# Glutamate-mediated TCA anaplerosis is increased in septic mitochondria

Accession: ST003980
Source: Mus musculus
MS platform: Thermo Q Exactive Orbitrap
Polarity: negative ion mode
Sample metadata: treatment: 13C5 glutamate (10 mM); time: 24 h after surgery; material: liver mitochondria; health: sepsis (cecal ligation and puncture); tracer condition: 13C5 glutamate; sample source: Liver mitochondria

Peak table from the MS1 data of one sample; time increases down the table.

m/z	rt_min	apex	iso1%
326.235	29.23	6.2e5	19
522.454	29.23	2.3e5	-
210.151	29.24	3.7e6	-
241.182	29.24	9.3e5	14
423.324	29.24	7.8e5	26
255.228	29.24	7.1e5	-
266.213	29.24	4.8e5	19
365.282	29.24	3.3e5	26
251.166	29.26	3.5e5	-
387.253	29.26	3.3e5	-
332.191	29.26	2.3e5	-
354.266	29.27	4.0e5	21
452.280	29.29	1.7e6	-
371.329	29.29	1.6e6	22
255.241	29.29	5.4e5	-
129.092	29.29	2.5e5	-
369.277	29.31	6.1e5	24
243.191	29.33	7.1e5	11
255.228	29.33	4.3e5	-
399.324	29.33	4.1e5	29
228.161	29.33	3.6e5	-
337.287	29.33	3.6e5	-
288.219	29.34	8.2e5	18
335.224	29.36	2.3e5	-
96.960	29.37	2.6e6	-
266.149	29.37	1.4e6	-
581.367	29.37	8.9e5	-
255.243	29.37	3.4e5	-
347.152	29.38	2.4e6	16
79.957	29.38	6.0e5	-
732.512	29.38	2.3e5	-
319.157	29.38	2.3e5	-
529.354	29.38	2.3e5	-
293.213	29.39	2.9e5	-
375.266	29.40	3.2e5	-
302.234	29.41	1.9e6	19
492.281	29.41	2.4e5	38
356.191	29.43	4.3e5	23
580.364	29.44	2.6e6	-
501.302	29.44	2.4e5	27
210.151	29.45	3.1e6	-
309.154	29.45	8.7e5	19
185.155	29.45	6.8e5	-
453.283	29.45	4.0e5	-
295.229	29.47	2.2e5	-
299.235	29.48	3.3e5	19
142.124	29.49	9.1e5	8
415.355	29.49	5.3e5	24
479.387	29.49	3.9e5	25
346.261	29.51	8.7e5	19
429.371	29.51	4.3e5	25
344.245	29.51	2.5e5	-
269.213	29.52	2.8e6	17
297.144	29.52	3.5e5	-
372.256	29.53	4.1e5	21
183.012	29.54	4.0e5	-
256.237	29.55	3.9e6	-
315.255	29.55	1.7e6	17
247.171	29.55	7.4e5	14
212.166	29.55	7.1e5	12
379.157	29.55	6.9e5	18
479.243	29.55	2.8e5	-
418.305	29.56	6.9e5	22
653.469	29.56	5.9e5	35
313.239	29.56	5.5e5	22
393.282	29.56	5.2e5	16
515.420	29.56	4.6e5	32
459.357	29.56	2.4e5	-
355.309	29.57	4.3e6	21
256.240	29.57	8.6e5	17
401.315	29.57	2.3e5	-
302.234	29.58	6.0e5	20
197.155	29.59	2.1e6	13
392.288	29.59	2.6e5	-
297.164	29.60	3.2e5	-
311.224	29.61	3.1e5	-
358.207	29.61	2.5e5	-
369.277	29.62	1.0e6	21
317.213	29.62	3.0e5	26
267.197	29.63	3.7e6	18
333.256	29.63	4.1e5	22
277.182	29.63	3.1e5	24
402.233	29.63	2.5e5	-
401.340	29.65	1.1e6	24
299.224	29.66	4.7e5	-
291.198	29.67	8.5e5	19
185.155	29.68	2.4e6	11
266.213	29.69	3.5e6	-
494.296	29.71	9.2e5	27
266.213	29.75	4.8e6	17
299.271	29.75	2.3e5	-
457.403	29.76	1.6e6	31
299.235	29.77	4.2e5	18
359.256	29.78	8.6e5	20
271.229	29.79	2.8e6	16
243.197	29.80	3.5e6	15
221.155	29.81	1.5e6	15
310.178	29.81	6.1e5	-
414.303	29.81	5.5e5	35
429.371	29.81	2.2e5	-
483.313	29.82	5.9e5	35
385.251	29.82	2.6e5	32
389.282	29.83	2.8e5	21
617.274	29.84	6.9e5	34
346.261	29.85	4.0e5	25
319.229	29.85	3.8e5	20
210.151	29.86	3.7e6	-
349.167	29.86	2.3e5	-
593.275	29.86	2.3e5	36
390.295	29.87	3.1e5	-
425.303	29.88	1.2e6	25
542.254	29.89	5.8e5	31
415.319	29.89	3.0e5	-
323.235	29.90	3.1e5	18
401.259	29.90	2.2e5	-
389.292	29.91	1.5e6	-
279.146	29.91	2.8e5	-
159.103	29.92	5.2e6	-
279.164	29.92	6.5e5	14
287.224	29.92	4.0e5	17
505.259	29.94	2.0e6	24
278.225	29.94	5.0e5	20
257.156	29.94	3.0e5	-
554.348	29.95	1.9e6	-
268.229	29.95	6.0e5	18
328.250	29.95	5.3e5	19
297.244	29.96	2.2e5	-
529.259	29.97	8.8e5	29
232.171	29.97	3.5e5	-
376.262	29.97	2.9e5	25
428.209	29.98	2.7e5	39
199.171	30.01	2.1e6	11
393.350	30.01	3.4e5	30
323.169	30.03	1.1e6	21
439.308	30.03	3.5e5	29
343.229	30.04	6.6e5	30
942.432	30.04	2.6e5	-
393.173	30.05	2.0e6	23
183.012	30.05	6.8e5	11
325.287	30.05	2.7e5	-
277.185	30.06	4.3e5	-
77.794	30.06	3.3e5	-
385.308	30.06	3.2e5	24
243.197	30.06	3.1e5	-
643.444	30.06	2.9e5	38
623.346	30.06	2.3e5	39
125.097	30.07	3.3e6	8
203.129	30.07	1.0e6	12
143.108	30.07	4.1e5	-
284.224	30.07	3.4e5	-
481.259	30.08	2.9e6	24
293.213	30.09	1.2e6	19
347.245	30.09	5.7e5	20
555.352	30.10	5.9e5	-
280.160	30.13	8.8e5	-
444.407	30.13	3.0e5	-
391.310	30.14	3.9e5	29
361.239	30.14	2.7e5	-
481.315	30.15	4.4e5	17
271.229	30.16	1.3e6	16
443.387	30.16	3.1e5	23
397.228	30.17	2.8e6	19
269.207	30.17	1.8e6	13
469.439	30.17	4.6e5	35
371.293	30.17	3.8e5	26
369.277	30.18	7.0e5	24
283.229	30.18	5.5e5	23
332.272	30.19	2.7e5	-
360.222	30.20	6.0e5	18
247.171	30.20	5.0e5	23
305.249	30.21	8.0e5	23
329.162	30.21	4.1e5	-
402.278	30.21	3.0e5	-
480.311	30.22	1.5e6	-
417.323	30.22	2.7e5	28
325.185	30.23	4.4e6	25
223.171	30.24	4.4e6	22
313.239	30.24	6.4e5	21
250.182	30.24	4.6e5	18
401.292	30.25	3.5e5	-
305.174	30.26	2.6e5	-
429.371	30.26	2.3e5	-
441.254	30.27	1.2e6	22
293.213	30.28	3.5e6	18
319.229	30.28	1.1e6	23
317.213	30.28	4.7e5	24
392.266	30.28	4.1e5	-
326.188	30.29	2.5e6	-
337.287	30.29	6.1e5	25
250.146	30.30	4.4e6	-
677.293	30.30	2.3e5	-
415.355	30.31	2.8e6	25
391.263	30.31	1.8e6	-
393.260	30.31	6.4e5	27
291.201	30.31	4.5e5	-
399.324	30.31	3.2e5	24
341.128	30.31	2.9e5	-
701.292	30.32	1.1e6	33
281.107	30.32	2.8e5	-
421.228	30.33	1.4e6	19
643.289	30.33	1.4e6	39
269.213	30.34	4.7e6	-
485.280	30.34	9.5e5	27
271.229	30.35	1.3e6	16
384.222	30.36	5.4e5	31
619.311	30.36	3.5e5	-
457.377	30.36	3.4e5	27
315.255	30.36	2.6e5	-
520.270	30.37	2.2e6	27
270.216	30.37	8.3e5	-
397.356	30.37	3.2e5	-
433.333	30.37	2.5e5	-
413.376	30.38	1.8e6	28
476.280	30.38	3.9e5	-
526.461	30.38	3.3e5	-
529.307	30.39	4.1e5	31
428.351	30.39	2.8e5	-
457.237	30.39	2.4e5	43
590.251	30.40	6.4e5	31
566.252	30.40	5.8e5	29
152.996	30.40	5.0e5	-
338.271	30.40	4.1e5	21
246.151	30.40	2.3e5	-
481.238	30.40	2.3e5	-
430.366	30.41	5.6e5	-
257.213	30.42	4.7e5	-
312.219	30.42	2.9e5	-
370.345	30.43	5.6e5	-
337.185	30.44	7.3e5	-
425.376	30.44	3.5e5	-
496.414	30.44	2.6e5	38
95.952	30.44	4.9e5	-
589.277	30.45	4.4e5	-
281.174	30.46	7.7e5	-
429.335	30.46	3.1e5	32
362.256	30.47	2.7e6	19
425.307	30.47	3.7e5	-
338.211	30.47	2.4e5	-
473.397	30.48	5.2e5	-
497.296	30.48	4.5e5	30
391.273	30.48	4.2e5	31
281.238	30.49	4.6e5	-
183.012	30.51	4.7e5	-
589.391	30.51	3.6e5	-
100.934	30.51	2.9e5	-
297.244	30.52	2.3e6	16
115.921	30.52	1.4e6	-
165.041	30.52	1.4e6	-
149.010	30.52	5.3e5	-
321.221	30.52	4.6e5	26
371.293	30.52	3.4e5	-
386.238	30.53	1.2e6	22
346.251	30.53	9.1e5	24
213.187	30.53	7.4e5	15
956.447	30.53	5.0e5	56
265.182	30.53	3.0e5	-
112.972	30.53	3.0e5	-
81.298	30.53	2.5e5	-
811.530	30.54	7.1e5	-
338.271	30.54	3.8e5	-
657.460	30.54	3.0e5	50
407.189	30.55	1.1e6	21
434.238	30.55	7.1e5	34
205.166	30.55	2.6e5	-
433.333	30.55	2.5e5	-
495.274	30.55	2.4e5	-
408.223	30.55	2.4e5	-
449.353	30.56	2.6e5	-
457.377	30.56	2.2e5	-
281.240	30.57	1.1e6	-
455.423	30.57	6.1e5	26
410.238	30.57	4.6e5	-
397.356	30.57	3.5e5	30
271.229	30.58	2.2e6	17
478.403	30.58	3.4e5	-
538.424	30.58	3.4e5	40
413.376	30.59	3.5e6	24
637.542	30.59	5.1e5	41
886.549	30.59	3.6e5	-
409.345	30.59	2.8e5	-
478.296	30.60	1.9e6	-
810.527	30.60	1.2e6	-
645.305	30.60	7.1e5	38
389.293	30.60	2.7e5	-
353.175	30.61	2.0e6	16
284.260	30.61	1.1e6	-
514.380	30.61	3.4e5	-
317.213	30.61	2.6e5	-
541.399	30.61	2.5e5	-
282.244	30.61	2.3e5	-
339.327	30.61	2.2e5	-
237.187	30.63	7.2e5	20
325.195	30.63	4.9e5	-
344.245	30.64	1.9e6	18
666.239	30.64	9.6e5	29
130.944	30.64	3.0e5	-
367.245	30.64	2.9e5	-
320.232	30.64	2.8e5	-
99.926	30.64	2.7e5	-
481.332	30.64	2.5e5	-
284.224	30.65	1.4e6	-
566.481	30.65	6.2e5	38
479.299	30.65	4.8e5	-
364.256	30.66	1.1e6	-
613.524	30.67	1.6e6	-
319.229	30.67	1.2e6	-
570.285	30.67	7.7e5	40
70.314	30.67	3.8e5	-
168.176	30.67	3.8e5	-
443.387	30.67	3.5e5	34
196.171	30.67	2.4e5	-
563.506	30.67	3.0e6	41
354.227	30.67	2.5e5	-
272.224	30.68	1.2e6	-
585.488	30.68	9.3e5	42
912.513	30.68	7.8e5	43
445.256	30.68	5.0e5	30
285.227	30.68	2.3e5	-
363.252	30.69	5.0e6	-
281.241	30.69	1.6e6	18
614.528	30.69	6.7e5	-
429.335	30.69	3.2e5	-
627.540	30.70	5.7e5	-
281.262	30.71	4.9e5	-
668.236	30.71	3.4e5	-
764.549	30.71	3.4e5	-
727.609	30.72	7.5e5	55
344.281	30.72	2.6e5	-
569.480	30.73	3.7e6	37
284.260	30.73	1.2e6	-
557.290	30.73	1.1e6	27
323.200	30.73	8.3e5	22
335.258	30.73	2.4e5	-
628.543	30.73	2.3e5	-
125.097	30.74	2.9e6	8
347.245	30.74	7.1e5	22
143.108	30.74	4.2e5	-
203.129	30.75	9.7e5	14
546.285	30.75	6.9e5	30
885.545	30.75	5.4e5	-
787.531	30.75	2.8e5	-
343.229	30.77	6.5e5	25
483.274	30.77	5.6e5	26
397.309	30.79	2.6e5	-
159.103	30.80	5.1e6	-
269.213	30.80	4.4e6	16
291.197	30.80	3.2e5	-
327.255	30.82	4.0e5	-
653.302	30.82	3.1e5	30
550.460	30.82	3.0e5	34
297.244	30.84	3.4e6	17
413.376	30.84	3.4e6	26
533.290	30.84	1.9e6	29
457.403	30.84	1.2e6	-
338.315	30.84	4.8e5	-
353.216	30.84	3.8e5	21
357.313	30.84	2.5e5	-
337.206	30.86	2.0e6	15
340.204	30.86	1.9e6	-
362.238	30.86	6.7e5	23
571.290	30.88	2.8e6	30
337.312	30.88	1.9e6	-
570.285	30.88	4.6e5	-
458.406	30.88	3.7e5	-
692.290	30.88	3.3e5	-
371.293	30.88	2.6e5	-
76.701	30.88	2.5e5	-
621.306	30.90	7.6e5	36
301.161	30.90	6.7e5	27
319.229	30.91	7.3e5	21
597.306	30.91	7.2e5	25
284.260	30.92	1.8e6	-
249.187	30.93	2.1e6	18
422.329	30.94	3.9e6	28
691.287	30.95	1.9e6	-
496.270	30.95	1.5e6	29
557.290	30.95	1.1e6	32
205.160	30.96	4.0e6	-
522.285	30.97	6.4e5	33
386.238	30.97	4.4e5	22
285.264	30.97	3.5e5	-
299.260	30.98	1.8e6	18
339.212	30.98	3.5e5	-
356.268	30.98	2.7e5	-
393.286	30.98	2.2e5	-
646.189	30.99	3.1e5	-
670.278	30.99	2.8e5	-
150.002	31.00	4.8e5	-
440.387	31.00	2.9e5	-
970.463	31.00	2.8e5	47
483.274	31.01	3.4e6	22
299.235	31.01	1.5e6	16
434.239	31.01	1.2e6	31
355.265	31.01	1.0e6	-
310.284	31.01	9.2e5	-
674.184	31.01	6.3e5	43
421.204	31.01	6.2e5	25
500.408	31.01	2.3e5	36
213.187	31.02	1.1e6	15
414.380	31.02	6.8e5	16
